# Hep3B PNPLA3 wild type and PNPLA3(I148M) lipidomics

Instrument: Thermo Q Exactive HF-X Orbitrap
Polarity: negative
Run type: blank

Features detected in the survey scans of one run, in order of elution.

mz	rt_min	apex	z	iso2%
259.1551	3.40	6.6e3	-	-
397.3691	3.42	6.4e3	-	-
214.2436	3.44	1.3e4	-	-
294.9824	3.44	1.1e4	-	-
624.9948	3.44	8.5e3	-	-
213.0766	3.45	6.4e3	-	-
473.2829	3.47	1.5e4	-	-
656.8858	3.47	7.8e3	-	-
229.1807	3.47	7.1e3	-	-
502.0268	3.50	6.5e3	-	-
468.8968	3.51	8.5e3	-	-
404.9301	3.51	7.2e3	-	-
255.2329	3.51	6.5e3	-	-
472.9184	3.53	7.8e3	-	-
217.1123	3.55	8.4e3	-	-
200.1189	3.55	7.1e3	-	-
243.1965	3.55	6.9e3	-	-
202.9285	3.59	8.7e3	-	-
263.0651	3.62	1.0e4	-	-
466.9005	3.62	7.5e3	-	-
231.1236	3.62	7.2e3	-	-
241.0104	3.64	6.6e3	-	-
692.8566	3.65	9.3e3	-	-
389.1195	3.65	7.0e3	-	-
761.6058	3.67	8.0e3	-	-
214.2494	3.70	1.7e4	-	-
257.1758	3.70	1.3e4	-	-
204.9400	3.72	6.5e3	-	-
644.8519	3.75	1.3e4	-	-
482.8770	3.75	1.2e4	-	-
656.8860	3.76	8.8e3	-	-
226.8008	3.76	7.9e3	-	-
302.8310	3.76	7.0e3	-	-
536.8846	3.78	8.1e3	-	-
212.9849	3.78	6.8e3	-	-
297.1621	3.78	6.6e3	-	-
327.2179	3.86	8.3e3	-	-
269.8611	3.88	6.4e3	-	-
341.0041	3.91	7.9e3	-	-
299.2228	3.92	7.1e3	-	-
271.1553	3.94	8.9e3	-	-
253.1445	3.94	7.5e3	-	-
333.0956	3.96	8.5e3	-	-
297.1620	3.96	7.7e3	-	-
400.9094	3.97	7.6e3	-	-
285.1708	3.97	6.4e3	-	-
218.9631	3.97	6.4e3	-	-
628.8755	3.99	1.0e4	-	-
350.0858	4.00	6.8e3	-	-
389.1196	4.00	6.5e3	-	-
371.1531	4.03	7.6e3	-	-
215.0046	4.03	7.4e3	-	-
608.8944	4.05	8.3e3	-	-
336.9420	4.05	7.7e3	-	-
250.9815	4.06	7.2e3	-	-
231.0874	4.06	6.8e3	-	-
260.9164	4.06	6.8e3	-	-
214.2478	4.08	1.8e4	-	-
243.4961	4.08	1.1e4	-	-
246.0927	4.08	8.4e3	-	-
219.9836	4.08	7.9e3	-	-
203.0920	4.08	7.6e3	-	-
238.0719	4.08	6.9e3	-	-
291.1605	4.08	6.6e3	-	-
604.8727	4.09	8.9e3	-	-
670.8646	4.13	8.7e3	-	-
397.3690	4.13	7.0e3	-	-
761.6059	4.14	9.6e3	-	-
217.1123	4.14	9.6e3	-	-
814.6018	4.14	6.4e3	-	-
297.1622	4.16	6.6e3	-	-
245.1393	4.17	6.4e3	-	-
229.9370	4.19	1.1e4	-	-
472.9182	4.19	9.3e3	-	-
424.9122	4.19	9.0e3	-	-
572.9239	4.19	8.1e3	-	-
231.1236	4.19	6.7e3	-	-
250.9646	4.22	7.4e3	-	-
226.9110	4.22	6.6e3	-	-
692.8558	4.22	6.5e3	-	-
287.2230	4.25	6.7e3	-	-
634.8935	4.27	6.4e3	-	-
272.8990	4.30	9.1e3	-	-
241.1443	4.30	7.7e3	-	-
396.8911	4.30	6.9e3	-	-
343.2126	4.30	6.5e3	-	-
502.0267	4.31	6.9e3	-	-
536.8847	4.33	1.1e4	-	-
250.1448	4.33	6.6e3	-	-
341.0041	4.35	7.7e3	-	-
212.9849	4.35	7.7e3	-	-
244.0012	4.35	7.2e3	-	-
420.9059	4.35	6.4e3	-	-
404.9301	4.38	7.4e3	-	-
297.1620	4.39	6.8e3	-	-
269.8611	4.39	6.7e3	-	-
302.8278	4.41	7.4e3	-	-
260.9164	4.41	6.5e3	-	-
333.0956	4.43	9.0e3	-	-
231.1235	4.43	8.3e3	-	-
